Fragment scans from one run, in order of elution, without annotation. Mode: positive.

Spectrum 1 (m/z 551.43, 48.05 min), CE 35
strong (>30%): 496.47 534.41
medium (5-30%): 346.36 412.35 429.32 430.35 458.39 472.36 495.18 533.55

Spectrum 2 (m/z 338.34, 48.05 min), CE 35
strong (>30%): 304.36 322.33
medium (5-30%): 210.21 280.35 283.36 303.35 321.24
weak (<5%): 149.17 241.35 269.29

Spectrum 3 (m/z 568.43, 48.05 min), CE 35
strong (>30%): 338.17 476.32
medium (5-30%): 429.38 430.37 550.45
weak (<5%): 197.23 209.26 223.08 549.59

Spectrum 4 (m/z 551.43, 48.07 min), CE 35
strong (>30%): 345.35 429.35 495.29 533.43
medium (5-30%): 175.17 209.28 283.21 411.32 459.27 534.54

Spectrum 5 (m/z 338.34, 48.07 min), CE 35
strong (>30%): 303.36 321.27
medium (5-30%): 163.15 226.21 240.24 254.25 268.36 282.34
weak (<5%): 198.12 212.20

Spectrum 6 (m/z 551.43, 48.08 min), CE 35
strong (>30%): 533.41 534.42
medium (5-30%): 345.24 346.35 398.35 412.43 429.36 430.45 495.54 496.51

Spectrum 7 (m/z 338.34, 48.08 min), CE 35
strong (>30%): 304.38 321.29 322.26
medium (5-30%): 210.30 255.34 280.32 283.25 303.33
weak (<5%): 135.19 213.27

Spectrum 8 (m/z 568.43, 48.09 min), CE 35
strong (>30%): 338.21 476.41
medium (5-30%): 197.15 429.51 430.38 475.74 550.40
weak (<5%): 185.16 209.27 458.32

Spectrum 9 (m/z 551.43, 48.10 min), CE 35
strong (>30%): 345.21 429.40 459.30 533.42
medium (5-30%): 175.17 209.23 359.40 411.46 495.29 534.42

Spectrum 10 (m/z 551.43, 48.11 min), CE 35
strong (>30%): 496.49 533.94 534.57
medium (5-30%): 197.03 346.37 398.38 412.37 429.48 430.38 452.33

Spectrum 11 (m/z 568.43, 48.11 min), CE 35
strong (>30%): 338.14 476.38
medium (5-30%): 197.19 429.34 430.25 475.77 550.32
weak (<5%): 173.08 209.15 458.37

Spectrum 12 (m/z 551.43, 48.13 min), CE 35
strong (>30%): 345.41 429.25 533.39
medium (5-30%): 175.12 223.24 265.22 283.20 411.41 459.42 495.34

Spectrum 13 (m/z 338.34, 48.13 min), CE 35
strong (>30%): 303.30 321.37
medium (5-30%): 149.18 163.21 212.26 226.35 240.28 254.23 282.28
weak (<5%): 135.14

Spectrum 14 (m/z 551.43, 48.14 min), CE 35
strong (>30%): 430.42 496.46 533.79 534.46
medium (5-30%): 175.22 398.34 412.34 429.39 454.45 468.38

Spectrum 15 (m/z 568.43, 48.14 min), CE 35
strong (>30%): 338.23 476.25
medium (5-30%): 197.28 337.58 429.61 430.47 550.42
weak (<5%): 209.23 211.15

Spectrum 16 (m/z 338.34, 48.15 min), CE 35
strong (>30%): 304.34 321.25 322.32
medium (5-30%): 210.18 241.33 255.31 269.31 280.26 283.26 303.34

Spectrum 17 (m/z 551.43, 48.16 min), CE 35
strong (>30%): 345.35 429.38 533.44
medium (5-30%): 175.09 209.19 283.22 399.28 411.48 459.41 495.50

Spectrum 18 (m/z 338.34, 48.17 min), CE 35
strong (>30%): 303.32 321.27
medium (5-30%): 163.23 226.24 240.36 254.29 268.31 282.27
weak (<5%): 198.29 212.31

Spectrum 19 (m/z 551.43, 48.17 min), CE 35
strong (>30%): 533.53 534.49
medium (5-30%): 346.34 398.44 412.44 429.48 430.37 468.53 495.44 496.39

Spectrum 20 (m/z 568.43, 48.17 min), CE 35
strong (>30%): 338.24 476.23
medium (5-30%): 197.19 323.26 430.24 550.43
weak (<5%): 187.22 337.47 429.39 458.40

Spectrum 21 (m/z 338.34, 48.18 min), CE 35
strong (>30%): 304.33 321.28 322.30
medium (5-30%): 210.09 280.18 283.22 303.33
weak (<5%): 149.13 255.31 269.35

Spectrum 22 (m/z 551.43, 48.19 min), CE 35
strong (>30%): 345.26 411.36 533.36
medium (5-30%): 175.07 209.25 265.34 429.43 459.25 495.41 534.44

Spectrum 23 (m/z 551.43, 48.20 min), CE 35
strong (>30%): 533.59 534.57
medium (5-30%): 223.19 398.33 411.23 412.34 429.41 430.51 495.47 496.52

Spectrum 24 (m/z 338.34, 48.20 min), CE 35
strong (>30%): 303.35 321.26
medium (5-30%): 149.08 198.26 212.23 226.35 240.30 254.22 268.38 282.36

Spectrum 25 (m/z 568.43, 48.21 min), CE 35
strong (>30%): 338.15 476.20
medium (5-30%): 429.35 430.32 458.38 550.32
weak (<5%): 185.19 187.20 209.15 323.27

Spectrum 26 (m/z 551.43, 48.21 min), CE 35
strong (>30%): 535.52
medium (5-30%): 185.13 346.30 413.51 430.39 431.36 479.55 496.45 497.47 534.83

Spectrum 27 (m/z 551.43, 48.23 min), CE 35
strong (>30%): 429.29 533.39
medium (5-30%): 175.24 265.24 283.27 345.34 359.32 411.27 459.36 495.35

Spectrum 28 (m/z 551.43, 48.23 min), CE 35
strong (>30%): 534.46
medium (5-30%): 209.20 346.38 360.36 398.30 399.43 412.30 430.38 478.48 496.38

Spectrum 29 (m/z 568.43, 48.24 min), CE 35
strong (>30%): 338.24 476.27
medium (5-30%): 197.32 209.17 337.58 429.40 430.33 550.40
weak (<5%): 187.17 211.23

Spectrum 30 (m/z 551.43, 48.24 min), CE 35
strong (>30%): 185.13 535.46
medium (5-30%): 346.38 358.32 399.65 413.43 430.39 461.45 472.16 497.49

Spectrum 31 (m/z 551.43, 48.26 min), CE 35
strong (>30%): 345.39 429.46 533.34
medium (5-30%): 175.16 197.22 223.26 411.33 459.40 495.35 534.52

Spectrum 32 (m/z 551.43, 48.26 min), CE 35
strong (>30%): 534.43
medium (5-30%): 346.27 398.38 411.29 412.21 430.39 440.36 495.61 496.47 533.72

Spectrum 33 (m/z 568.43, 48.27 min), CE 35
strong (>30%): 338.17 476.24
medium (5-30%): 430.32 458.23 550.36
weak (<5%): 185.12 197.20 209.19 323.27 429.37

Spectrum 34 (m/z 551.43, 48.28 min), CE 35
strong (>30%): 535.34
medium (5-30%): 183.92 185.13 240.17 399.36 413.46 430.25 495.55 496.89 497.66

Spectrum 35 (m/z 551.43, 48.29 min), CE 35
strong (>30%): 345.28 429.45 533.45
medium (5-30%): 175.12 209.28 283.27 411.40 459.25 495.52 534.54

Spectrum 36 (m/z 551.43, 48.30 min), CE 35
strong (>30%): 496.33 533.49 534.49
medium (5-30%): 345.34 360.36 398.36 411.47 429.36 430.41 495.48

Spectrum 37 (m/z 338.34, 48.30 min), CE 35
strong (>30%): 303.34 321.31
medium (5-30%): 212.32 226.30 240.28 254.22 268.33 282.33 320.70
weak (<5%): 149.14

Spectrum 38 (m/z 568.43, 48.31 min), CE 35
strong (>30%): 338.20 476.20
medium (5-30%): 197.24 429.24 430.24 550.40
weak (<5%): 187.19 209.20 415.31 458.31

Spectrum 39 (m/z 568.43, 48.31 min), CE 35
strong (>30%): 338.08 339.20 476.25 477.31
medium (5-30%): 197.15 429.32 430.39 431.35 550.80 551.40

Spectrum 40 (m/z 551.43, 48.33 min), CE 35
strong (>30%): 345.24 429.29 533.41
medium (5-30%): 175.09 223.30 265.25 411.38 459.34 495.26 534.49

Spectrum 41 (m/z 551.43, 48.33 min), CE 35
strong (>30%): 496.47 534.45
medium (5-30%): 360.34 398.26 399.25 412.33 429.34 430.39 452.52 533.64

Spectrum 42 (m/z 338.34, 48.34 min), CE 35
strong (>30%): 303.32 321.26
medium (5-30%): 135.16 149.25 212.19 226.22 240.33 254.32 268.30 282.26

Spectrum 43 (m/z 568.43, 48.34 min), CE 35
strong (>30%): 338.17 476.25
medium (5-30%): 429.48 430.44 458.33 550.38
weak (<5%): 185.18 197.16 209.28 323.21

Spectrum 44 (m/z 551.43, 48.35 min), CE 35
strong (>30%): 535.35
medium (5-30%): 184.19 185.16 347.53 361.46 399.50 429.48 430.58 479.24 497.43

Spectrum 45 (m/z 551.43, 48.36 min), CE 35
strong (>30%): 345.30 429.32 533.46
medium (5-30%): 175.25 209.20 265.23 411.40 459.41 495.34 534.44

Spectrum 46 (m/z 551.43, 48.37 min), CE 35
strong (>30%): 429.38 495.50 533.43 534.49
medium (5-30%): 345.30 397.48 399.31 411.35 430.38 496.44

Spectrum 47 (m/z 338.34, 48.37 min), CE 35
strong (>30%): 303.29 321.36
medium (5-30%): 149.20 163.26 226.18 240.37 254.29 268.34 282.35
weak (<5%): 212.28

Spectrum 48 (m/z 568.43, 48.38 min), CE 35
strong (>30%): 338.25 476.23
medium (5-30%): 337.61 429.49 430.38 550.38
weak (<5%): 197.15 209.25 323.23 458.39

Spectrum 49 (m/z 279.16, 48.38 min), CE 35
strong (>30%): 204.85
medium (5-30%): 149.04

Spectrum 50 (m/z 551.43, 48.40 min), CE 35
strong (>30%): 345.20 429.24 533.37
medium (5-30%): 175.10 209.25 265.24 283.23 411.27 459.32 495.25

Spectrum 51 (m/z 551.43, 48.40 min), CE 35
strong (>30%): 534.38
medium (5-30%): 175.23 344.33 345.59 386.02 398.41 400.46 412.33 430.41 496.35

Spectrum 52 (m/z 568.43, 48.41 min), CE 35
strong (>30%): 338.15 476.23
medium (5-30%): 197.12 429.37 430.27 550.33
weak (<5%): 209.19 458.26 549.61

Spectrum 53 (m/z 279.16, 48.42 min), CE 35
strong (>30%): 205.05
medium (5-30%): 149.03 204.38

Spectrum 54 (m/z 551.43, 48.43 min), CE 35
strong (>30%): 345.36 429.36 533.41
medium (5-30%): 175.19 209.21 283.37 359.22 411.33 495.44 534.42

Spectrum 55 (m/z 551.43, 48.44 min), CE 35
strong (>30%): 534.53
medium (5-30%): 346.28 357.40 359.36 360.38 400.42 412.37 430.50 496.30 533.82

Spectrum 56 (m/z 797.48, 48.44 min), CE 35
strong (>30%): 637.34 655.26 779.16
medium (5-30%): 351.27
weak (<5%): 277.25

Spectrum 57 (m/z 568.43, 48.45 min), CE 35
strong (>30%): 338.22 476.27
medium (5-30%): 197.17 429.46 430.39 475.65 549.63 550.46
weak (<5%): 209.14 458.25

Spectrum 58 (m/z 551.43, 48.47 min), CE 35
strong (>30%): 345.22 429.27 533.41
medium (5-30%): 175.23 197.23 265.19 283.27 411.43 459.59 495.44

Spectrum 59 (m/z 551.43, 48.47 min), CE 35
strong (>30%): 430.35 496.36 534.40
medium (5-30%): 346.31 357.35 398.32 412.27 429.31 495.51 533.43

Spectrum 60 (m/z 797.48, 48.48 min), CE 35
strong (>30%): 637.35 655.32 779.28
medium (5-30%): 351.21 778.59
weak (<5%): 277.15

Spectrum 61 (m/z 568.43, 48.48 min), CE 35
strong (>30%): 338.23 476.22
medium (5-30%): 197.19 337.56 430.41 549.39 550.39
weak (<5%): 209.29 429.37 458.28

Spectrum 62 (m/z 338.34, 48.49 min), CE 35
strong (>30%): 303.37 321.24
medium (5-30%): 135.21 149.22 163.28 212.26 240.32 254.38 268.33
weak (<5%): 282.26

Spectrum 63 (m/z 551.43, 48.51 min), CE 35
strong (>30%): 429.24 533.43
medium (5-30%): 175.22 209.26 265.17 283.21 345.30 411.31 459.45 495.29

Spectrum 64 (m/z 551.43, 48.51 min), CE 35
strong (>30%): 496.45 533.44 534.45
medium (5-30%): 175.22 398.42 411.50 412.42 429.37 430.39 495.37

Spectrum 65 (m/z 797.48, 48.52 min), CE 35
strong (>30%): 637.32 655.31 779.21
medium (5-30%): 351.27
weak (<5%): 277.26

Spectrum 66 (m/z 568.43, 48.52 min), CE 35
strong (>30%): 338.17 476.21
medium (5-30%): 429.37 430.30 550.38
weak (<5%): 185.25 197.18 209.21 458.34 549.42

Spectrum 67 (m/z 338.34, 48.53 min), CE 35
strong (>30%): 303.41 321.23
medium (5-30%): 149.18 163.24 212.24 226.30 240.24 254.35 268.32 282.28

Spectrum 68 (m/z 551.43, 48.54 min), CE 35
strong (>30%): 345.29 429.21 533.40
medium (5-30%): 175.23 209.04 359.37 411.38 459.44 495.30 534.50

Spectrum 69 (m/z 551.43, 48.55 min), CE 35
strong (>30%): 533.38 534.43
medium (5-30%): 398.34 399.35 400.41 412.31 429.38 430.31 495.40 496.39

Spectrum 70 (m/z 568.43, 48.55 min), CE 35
strong (>30%): 338.33 476.22
medium (5-30%): 337.72 429.33 430.34 549.38 550.38
weak (<5%): 187.17 197.23 458.34

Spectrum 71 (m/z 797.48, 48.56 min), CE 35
strong (>30%): 637.33 655.27 779.24
medium (5-30%): 351.21 778.48
weak (<5%): 277.23

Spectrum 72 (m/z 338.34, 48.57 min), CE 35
strong (>30%): 303.35 321.24
medium (5-30%): 149.12 198.26 226.25 240.28 254.23 268.27
weak (<5%): 135.13 212.33

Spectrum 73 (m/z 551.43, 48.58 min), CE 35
strong (>30%): 345.29 429.25 533.36
medium (5-30%): 175.12 209.15 283.18 411.44 459.33 495.45 534.45

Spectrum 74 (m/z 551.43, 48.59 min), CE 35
strong (>30%): 534.45
medium (5-30%): 360.38 398.34 400.37 404.07 412.42 414.50 430.46 454.44 496.44

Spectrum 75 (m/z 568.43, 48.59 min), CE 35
strong (>30%): 338.22 476.28
medium (5-30%): 197.11 209.29 337.57 429.46 430.35 475.66 549.41 550.36

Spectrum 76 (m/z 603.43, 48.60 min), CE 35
strong (>30%): 587.45
medium (5-30%): 222.26 223.11 494.44 495.44 511.45 512.39 513.39 569.39 586.56

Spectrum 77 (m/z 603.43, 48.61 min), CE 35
strong (>30%): 585.39 586.41
medium (5-30%): 221.16 222.21 223.21 394.45 395.38 511.38 512.43 568.42

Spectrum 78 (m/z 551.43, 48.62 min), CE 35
strong (>30%): 345.31 429.40 533.33
medium (5-30%): 175.26 209.14 283.23 411.39 459.42 495.30 534.37

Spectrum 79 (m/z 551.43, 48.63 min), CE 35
strong (>30%): 534.52
medium (5-30%): 208.98 346.34 358.31 359.32 397.16 398.32 412.44 430.36 496.50

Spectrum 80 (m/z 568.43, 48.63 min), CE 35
strong (>30%): 338.20 476.28
medium (5-30%): 429.47 430.42 458.20 475.65 549.64 550.40
weak (<5%): 197.18 209.31

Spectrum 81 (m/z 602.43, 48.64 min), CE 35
strong (>30%): 585.48 586.39
medium (5-30%): 221.16 222.17 223.19 395.37 493.42 511.33 512.30 568.42

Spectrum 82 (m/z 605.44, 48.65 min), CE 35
strong (>30%): 586.38 587.38
medium (5-30%): 222.16 223.13 396.33 494.40 511.43 512.43 513.39 569.51

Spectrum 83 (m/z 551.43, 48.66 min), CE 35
strong (>30%): 345.40 429.25 533.37
medium (5-30%): 175.11 209.12 265.15 283.27 411.34 459.40 495.43

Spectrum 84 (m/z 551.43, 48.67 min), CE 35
strong (>30%): 534.46
medium (5-30%): 175.17 346.37 357.29 360.32 398.31 412.43 430.38 496.52 533.67

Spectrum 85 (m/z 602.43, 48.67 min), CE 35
strong (>30%): 586.43
medium (5-30%): 221.16 222.22 223.21 395.24 494.37 511.42 512.34 568.45 585.50

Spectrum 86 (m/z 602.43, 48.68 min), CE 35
strong (>30%): 511.38 584.50 585.43
medium (5-30%): 221.12 222.11 394.28 492.39 493.39 510.38 567.36

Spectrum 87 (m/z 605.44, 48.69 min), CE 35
strong (>30%): 586.43 587.43
medium (5-30%): 222.12 223.17 395.43 494.41 511.41 512.39 513.48 569.51

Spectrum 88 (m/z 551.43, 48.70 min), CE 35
strong (>30%): 345.33 411.30 429.22 495.27 533.34
medium (5-30%): 175.24 209.24 265.16 459.37 534.37

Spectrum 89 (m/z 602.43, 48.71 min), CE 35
strong (>30%): 585.45 586.49
medium (5-30%): 221.19 222.16 223.23 493.40 494.52 511.41 512.40 568.53

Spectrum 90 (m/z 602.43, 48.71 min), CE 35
strong (>30%): 584.36 585.37
medium (5-30%): 221.10 222.17 394.39 395.38 509.58 510.37 511.37 567.49

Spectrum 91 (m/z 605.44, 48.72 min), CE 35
strong (>30%): 586.61 587.52
medium (5-30%): 222.17 223.15 494.42 495.45 511.49 512.45 513.44 569.50

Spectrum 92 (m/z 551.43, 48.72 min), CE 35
strong (>30%): 534.52
medium (5-30%): 398.31 399.35 412.38 430.32 460.42 468.42 495.84 496.58 533.77

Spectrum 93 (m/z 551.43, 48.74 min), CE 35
strong (>30%): 345.27 533.30
medium (5-30%): 175.13 209.18 265.37 283.28 411.32 429.34 459.40 495.42

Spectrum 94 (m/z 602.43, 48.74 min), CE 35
strong (>30%): 585.38 586.38
medium (5-30%): 222.18 223.18 493.42 494.48 510.39 511.39 512.46 568.45

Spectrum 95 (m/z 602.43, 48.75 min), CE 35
strong (>30%): 584.32 585.37
medium (5-30%): 221.06 222.19 223.16 394.29 493.39 510.38 511.45 567.51

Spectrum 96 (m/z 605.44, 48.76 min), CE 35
strong (>30%): 586.61 587.46
medium (5-30%): 222.18 223.12 494.40 495.51 511.40 512.37 513.44 569.41

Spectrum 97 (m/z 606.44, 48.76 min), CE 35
strong (>30%): 587.55 588.45
medium (5-30%): 222.17 223.15 396.39 512.35 513.42 514.39 547.32 570.38

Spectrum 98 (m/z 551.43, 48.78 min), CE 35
strong (>30%): 345.31 429.49 533.44
medium (5-30%): 223.27 265.34 283.13 411.39 459.53 495.34 534.39

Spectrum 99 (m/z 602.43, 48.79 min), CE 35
strong (>30%): 585.34 586.47
medium (5-30%): 221.20 222.24 394.45 493.53 510.32 511.41 512.41 568.53

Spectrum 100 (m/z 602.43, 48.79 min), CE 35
strong (>30%): 584.43 585.39
medium (5-30%): 221.13 222.18 223.25 394.30 493.41 510.51 511.41 567.49

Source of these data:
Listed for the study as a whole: Physcomitrium patens, blank sample
Instrument: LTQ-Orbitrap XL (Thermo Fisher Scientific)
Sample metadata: strain: Gransden; treatment: 15N treatment; tissue: gametophore
Dataset: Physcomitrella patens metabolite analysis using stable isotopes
